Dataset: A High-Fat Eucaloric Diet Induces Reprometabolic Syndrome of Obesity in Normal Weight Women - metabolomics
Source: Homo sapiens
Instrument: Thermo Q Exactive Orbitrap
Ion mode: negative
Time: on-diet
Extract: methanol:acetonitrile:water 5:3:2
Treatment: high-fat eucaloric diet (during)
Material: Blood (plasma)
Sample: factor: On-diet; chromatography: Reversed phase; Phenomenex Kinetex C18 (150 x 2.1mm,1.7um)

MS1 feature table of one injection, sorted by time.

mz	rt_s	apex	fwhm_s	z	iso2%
157.036	39	6.2e4	2	-	-
226.057	39	5.5e4	2	-	-
321.081	39	4.8e4	4	-	-
109.003	39	4.3e4	3	-	-
151.039	39	3.5e5	2	-	-
367.105	39	3.5e5	2	1	-
366.109	39	8.6e4	2	-	-
139.000	39	3.7e4	4	-	-
247.044	39	3.4e4	4	-	-
162.076	39	3.3e4	3	-	-
294.120	40	3.5e5	1	-	-
220.119	40	2.9e5	2	-	-
206.103	40	2.5e5	2	-	-
306.167	40	8.7e4	2	-	-
196.074	40	7.8e4	2	-	-
340.162	40	7.3e4	1	-	-
199.037	40	8.9e4	1	-	-
215.041	40	6.0e4	4	-	-
222.098	40	5.8e4	2	-	-
146.081	40	3.3e5	3	-	-
197.067	40	2.0e5	2	-	-
279.039	40	1.8e5	1	-	-
137.023	40	1.5e5	1	-	-
140.009	40	1.2e5	1	-	-
151.025	40	1.2e5	2	-	-
198.074	40	1.1e5	1	-	-
289.068	40	9.0e4	1	-	-
328.108	40	8.7e4	1	-	-
117.067	40	7.6e4	1	-	-
145.086	40	6.4e4	3	-	-
134.027	40	6.0e4	1	-	-
144.066	40	5.6e4	2	-	-
155.070	40	3.1e4	3	-	-
277.074	40	2.5e4	2	-	-
157.086	41	1.6e5	1	-	-
171.102	41	1.5e5	2	-	-
310.151	41	1.3e5	2	-	-
143.070	41	1.1e5	2	-	-
164.895	41	9.1e4	53	-	-
184.058	41	8.9e4	1	-	-
121.030	41	5.6e4	4	-	-
334.126	41	5.1e4	2	-	-
202.048	41	5.0e4	2	-	-
193.072	41	4.5e4	3	-	-
205.052	41	4.0e4	3	-	-
169.086	41	3.9e4	4	-	-
133.040	41	3.4e4	5	-	-
162.066	41	2.6e4	5	-	-
100.932	41	2.4e5	3	-	-
283.994	41	1.7e5	9	-	-
142.995	41	5.7e4	4	-	-
93.000	41	4.4e4	3	-	-
131.943	41	3.9e4	3	-	-
488.035	41	3.9e4	4	-	-
313.053	41	3.8e4	2	-	-
149.060	41	3.3e4	2	-	-
124.039	41	2.8e4	19	-	-
144.915	41	2.6e4	4	-	-
171.946	41	2.3e4	5	-	-
282.034	41	2.0e4	2	-	-
130.943	42	3.0e5	3	-	-
143.915	42	2.4e5	5	-	-
85.039	42	2.1e5	9	-	-
381.978	42	2.1e5	9	-	-
346.011	42	2.0e5	9	1	-
99.005	42	1.5e5	7	-	-
153.016	42	1.4e5	5	-	-
285.003	42	1.2e5	4	1	-
331.995	42	1.1e5	8	-	-
116.971	42	1.1e5	3	-	-
160.935	42	8.8e4	4	-	-
283.030	42	8.7e4	3	-	-
171.048	42	8.6e4	3	-	-
201.038	42	8.1e4	5	-	-
134.046	42	7.9e4	3	-	-
98.965	42	7.4e4	5	-	-
120.055	42	7.0e4	7	-	-
221.121	42	5.1e4	5	-	-
160.061	42	4.7e4	8	-	-
161.099	42	4.5e4	9	-	-
129.066	42	4.3e4	7	-	-
138.986	42	4.1e4	4	-	-
154.927	42	3.9e4	6	-	-
403.926	42	3.9e4	6	-	-
79.029	42	3.7e4	7	-	-
323.964	42	3.6e4	4	-	-
237.015	42	3.5e4	5	-	-
128.971	42	3.5e4	2	-	-
98.955	42	3.2e4	8	-	-
287.994	42	3.2e4	3	-	-
261.979	42	3.1e4	5	-	-
156.022	42	3.1e4	4	-	-
176.993	42	2.9e4	3	-	-
174.076	42	2.9e4	3	-	-
169.017	42	2.9e4	3	-	-
99.055	42	2.9e4	7	-	-
81.044	42	2.8e4	6	-	-
153.066	42	2.7e4	5	-	-
178.972	42	2.6e4	4	-	-
215.010	42	2.6e4	13	-	-
245.028	42	2.4e4	3	-	-
159.938	42	2.4e4	4	-	-
127.075	42	2.3e4	4	-	-
92.973	42	2.0e4	9	-	-
383.956	42	1.8e4	2	-	-
92.927	42	5.2e4	5	-	-
74.960	42	4.3e4	10	-	-
126.066	42	1.9e4	4	-	-
201.025	42	3.5e4	9	-	-
109.995	42	2.4e4	3	-	-
159.014	42	1.2e4	5	-	-
115.919	43	1.7e5	10	-	-
197.054	43	4.1e4	8	-	-
187.009	43	3.6e4	10	-	-
88.976	43	1.8e4	3	-	-
166.957	43	1.6e4	16	-	-
144.998	43	1.5e4	5	-	-
352.997	43	1.3e4	4	-	-
187.097	43	1.3e4	9	-	-
176.043	43	1.1e5	7	-	-
186.973	43	5.3e4	6	-	-
198.954	43	4.2e4	5	-	-
325.982	43	3.5e4	4	-	-
212.020	43	3.4e4	4	-	-
116.923	43	3.0e4	8	-	-
403.960	43	2.5e4	6	-	-
134.959	43	2.5e4	6	-	-
152.970	43	2.4e4	7	-	-
258.921	43	2.0e4	4	-	-
133.922	43	1.7e4	16	-	-
135.044	43	1.7e4	12	-	-
369.983	43	1.6e4	6	-	-
110.992	43	1.6e4	4	-	-
404.968	43	1.4e4	4	-	-
117.045	43	1.4e4	3	-	-
180.077	43	1.2e4	37	-	-
148.988	44	8.2e4	5	-	-
118.941	44	3.5e4	45	-	-
154.935	44	2.2e4	36	-	-
108.055	44	2.0e4	7	-	-
180.965	44	1.8e4	18	-	-
351.013	44	1.3e4	6	-	-
216.853	44	9.9e4	11	-	-
194.981	44	2.0e4	6	-	-
96.976	45	1.5e5	7	-	-
217.854	45	2.4e4	7	-	-
316.890	45	2.0e4	6	-	-
461.965	45	1.9e4	13	-	-
336.899	45	1.3e4	3	-	-
150.001	45	1.3e4	16	-	-
214.859	45	1.2e4	4	-	-
169.908	45	3.2e4	43	-	-
168.910	45	2.6e4	9	-	-
149.046	45	2.0e4	3	-	-
210.921	45	1.9e4	42	-	-
196.910	45	1.4e4	13	-	-
273.891	45	1.3e4	3	-	-
138.969	45	1.3e4	11	-	-
213.879	45	1.2e4	4	-	-
196.902	46	4.1e4	9	-	-
82.016	46	1.2e4	4	-	-
342.998	46	1.0e4	3	-	-
76.969	47	2.7e5	46	-	-
95.979	47	2.5e5	46	-	-
195.905	47	2.0e5	18	-	-
132.922	47	1.5e5	18	-	-
192.911	47	6.7e4	17	-	-
96.983	47	4.2e4	45	-	-
130.956	47	3.7e4	35	-	-
294.831	47	3.2e4	11	-	-
222.976	47	2.7e4	16	-	-
127.977	47	1.6e4	10	-	-
210.901	47	1.5e4	15	-	-
161.056	47	1.3e4	5	-	-
176.894	47	1.2e4	5	-	-
184.967	47	1.1e4	6	-	-
340.796	47	1.0e4	3	-	-
248.058	49	1.2e4	5	-	-
168.077	50	2.0e5	13	1	11
226.075	50	4.0e4	6	-	-
208.961	50	2.4e4	20	-	-
130.091	50	1.8e4	6	-	-
214.939	50	1.5e4	43	-	-
132.090	50	1.1e4	3	-	-
135.030	50	3.4e4	5	-	-
186.876	50	1.1e4	15	-	-
99.990	51	1.6e4	19	-	-
80.000	51	1.2e4	8	-	-
167.046	51	1.1e4	4	-	-
96.976	51	1.2e5	5	-	-
174.946	51	1.0e5	28	-	-
212.090	51	1.4e4	4	-	-
242.911	51	1.2e4	34	-	-
158.126	51	9.6e3	5	-	-
239.871	52	2.8e4	45	-	-
196.905	52	2.1e4	37	-	-
96.976	52	1.1e5	2	-	-
130.013	52	2.3e4	38	-	-
161.011	52	1.7e4	39	-	-
132.953	52	1.5e4	35	-	-
176.949	52	1.4e4	37	-	-
134.896	54	1.7e4	8	-	-
271.941	54	1.7e4	43	-	-
125.023	54	9.5e3	5	-	-
212.002	55	1.3e5	8	1	-
116.924	55	3.6e4	17	-	-
116.923	55	3.8e4	15	-	-
163.952	55	1.9e4	36	-	-
158.978	55	1.5e4	25	-	-
172.965	55	1.1e4	6	-	-
192.077	55	9.6e3	4	-	-
174.055	56	1.7e4	10	-	-
222.955	56	1.5e4	38	-	-
174.920	57	1.3e4	22	-	-
270.943	57	1.1e4	10	-	-
146.922	57	1.0e4	3	-	-
202.987	57	1.4e4	25	-	-
187.874	58	1.0e4	5	-	-
118.926	58	1.6e5	30	-	-
234.872	58	3.8e4	47	-	-
208.934	58	3.4e4	38	-	-
210.931	58	1.8e4	38	-	-
134.896	58	1.4e4	25	-	-
153.018	59	5.2e4	5	-	-
220.960	59	3.8e4	46	-	-
188.971	59	1.4e4	28	-	-
164.512	59	1.3e4	5	-	-
185.118	59	1.1e4	8	-	-
137.023	59	9.5e3	14	-	-
204.066	59	2.2e4	11	-	-
202.051	59	1.5e4	5	-	-
172.949	61	1.1e4	4	-	-
131.035	62	1.8e4	4	-	-
166.957	62	1.2e4	4	-	-
173.957	63	2.0e5	43	-	-
243.909	63	5.1e4	36	-	-
144.922	63	2.9e4	39	-	-
177.967	63	2.8e4	34	-	-
155.946	63	2.6e4	43	-	-
203.001	63	2.6e4	6	-	-
167.046	63	2.0e4	35	-	-
230.916	63	1.9e4	39	-	-
211.919	63	1.8e4	42	-	-
209.068	63	1.6e4	19	-	-
173.046	63	1.4e4	25	-	-
132.019	63	1.4e4	35	-	-
176.045	63	1.4e4	8	-	-
123.038	63	1.4e4	32	-	-
276.879	63	1.0e4	4	-	-
136.039	63	1.0e4	11	-	-
129.066	63	1.0e4	3	-	-
188.939	63	9.9e3	6	-	-
156.029	63	9.7e3	14	-	-
141.988	63	9.6e3	4	-	-
240.871	63	6.6e4	46	-	-
117.066	63	5.1e4	38	-	-
257.925	63	4.8e4	40	-	-
165.041	63	3.7e4	17	-	-
140.034	63	2.1e4	39	-	-
180.041	63	2.0e4	45	-	-
171.040	63	2.0e4	38	-	-
126.904	63	1.9e4	49	-	-
167.057	63	1.8e4	20	-	-
189.077	63	1.6e4	21	-	-
162.030	63	1.6e4	28	-	-
186.051	63	1.4e4	29	-	-
239.078	63	1.3e4	25	-	-
157.051	63	1.3e4	37	-	-
172.965	63	1.2e4	8	-	-
187.062	63	1.2e4	31	-	-
197.067	63	1.2e4	11	-	-
162.934	63	1.2e4	18	-	-
196.072	63	1.1e4	19	-	-
165.030	63	1.1e4	19	-	-
198.052	63	1.1e4	10	-	-
207.052	63	1.1e4	27	-	-
203.057	63	1.0e4	3	-	-
160.938	64	2.5e4	39	-	-
159.102	64	1.2e4	14	-	-
185.118	64	1.0e4	7	-	-
177.077	65	1.4e4	32	-	-
221.958	65	3.4e4	46	-	-
131.035	65	1.6e4	2	-	-
145.032	65	1.5e4	8	-	-
138.018	65	1.5e4	38	-	-
142.989	65	1.2e4	37	-	-
147.040	65	1.1e4	5	-	-
75.018	65	1.1e4	8	-	-
146.922	65	1.1e4	8	-	-
190.954	65	1.1e4	10	-	-
292.946	65	9.7e3	5	-	-
194.057	66	2.3e4	25	-	-
290.894	66	1.3e4	34	-	-
122.032	66	1.2e4	30	-	-
116.923	66	3.8e4	8	-	-
116.931	66	2.9e4	48	-	-
136.014	66	2.1e4	36	-	-
111.044	66	1.2e4	31	-	-
210.900	66	1.2e4	23	-	-
128.003	66	1.1e4	14	-	-
185.056	67	1.1e4	19	-	-
131.035	67	2.1e4	3	-	-
126.038	67	1.3e4	34	-	-
221.068	67	1.1e4	8	-	-
135.066	67	1.1e4	9	-	-
192.077	67	1.2e4	15	-	-
187.072	67	1.0e4	8	-	-
147.067	68	1.6e4	23	-	-
157.024	68	1.5e4	37	-	-
171.066	68	1.3e4	26	-	-
153.041	68	1.3e4	34	-	-
166.025	68	1.2e4	27	-	-
274.897	68	1.0e4	4	-	-
122.035	68	2.3e5	40	-	-
96.976	68	1.3e5	32	-	-
100.003	68	1.1e5	40	-	-
115.014	68	6.0e4	39	-	-
127.014	68	5.0e4	39	-	-
97.003	68	5.0e4	39	-	-
238.870	68	4.7e4	44	-	-
141.985	68	4.3e4	47	-	-
126.018	68	4.1e4	41	-	-
117.029	68	3.8e4	39	-	-
156.040	68	3.6e4	25	-	-
168.041	68	3.4e4	37	-	-
122.974	68	3.3e4	47	-	-
107.035	68	2.9e4	27	-	-
114.030	68	2.9e4	38	-	-
94.003	68	2.8e4	39	-	-
234.920	68	2.7e4	35	-	-
242.873	68	2.4e4	45	-	-
113.071	68	2.1e4	17	-	-
160.051	68	1.8e4	32	-	-
147.030	68	1.8e4	20	-	-
123.030	68	1.7e4	39	-	-
137.054	68	1.6e4	29	-	-
159.067	68	1.6e4	25	-	-
158.056	68	1.6e4	34	-	-
145.024	68	1.5e4	37	-	-
176.046	68	1.5e4	26	-	-
215.914	68	1.4e4	39	-	-
149.936	68	1.4e4	28	-	-
112.026	68	1.3e4	3	-	-
96.044	68	1.2e4	17	-	-
96.027	68	1.2e4	34	-	-
124.003	68	1.1e4	18	-	-
142.013	68	1.1e4	14	-	-
133.013	68	1.1e4	15	-	-
125.023	68	1.1e4	22	-	-
187.097	68	1.1e4	22	-	-
173.081	68	1.0e4	18	-	-
155.008	68	9.8e3	23	-	-
158.045	68	9.6e3	8	-	-
118.931	69	5.3e4	47	-	-
149.035	69	1.9e4	23	-	-
207.942	69	1.9e4	38	-	-
204.063	69	1.8e4	10	-	-
92.032	69	1.5e4	45	-	-
100.998	70	1.3e5	8	-	-
90.008	70	2.5e4	38	-	-
118.013	70	2.4e4	39	-	-
276.879	70	9.7e3	5	-	-
232.979	70	7.6e4	42	-	-
141.029	70	7.2e4	40	-	-
112.003	70	4.5e4	38	-	-
139.014	70	3.0e4	38	-	-
109.003	70	2.9e4	38	-	-
159.040	70	2.4e4	40	-	-
154.025	70	1.8e4	38	-	-
115.002	70	1.7e4	14	-	-
214.072	70	1.5e4	13	-	-
108.027	70	1.4e4	31	-	-
85.998	70	9.8e3	12	-	-
88.003	70	8.3e4	41	-	-
142.982	70	3.1e4	40	-	-
99.027	70	2.3e4	40	-	-
206.944	70	1.8e4	38	-	-
260.060	70	1.8e4	12	-	-
116.933	70	1.8e4	44	-	-
131.035	70	1.5e4	6	-	-
144.056	70	1.1e4	25	-	-
181.072	70	1.0e4	21	-	-
174.961	71	2.8e4	42	-	-
208.072	71	1.1e4	4	-	-
461.965	72	9.9e3	5	-	-
105.029	72	9.8e3	9	-	-
127.977	72	1.0e4	12	-	-
197.903	73	2.8e4	41	-	-
232.059	73	2.8e4	13	-	-
292.892	73	2.2e4	22	-	-
147.044	73	2.0e4	12	-	-
107.049	73	1.7e4	16	-	-
293.892	73	1.6e4	26	-	-
121.003	73	1.5e4	39	-	-
172.965	73	1.3e4	5	-	-
210.913	73	1.2e4	13	-	-
145.032	73	1.2e4	16	-	-
237.007	73	1.0e4	8	-	-
198.052	73	9.9e3	14	-	-
345.003	74	1.4e4	5	-	-
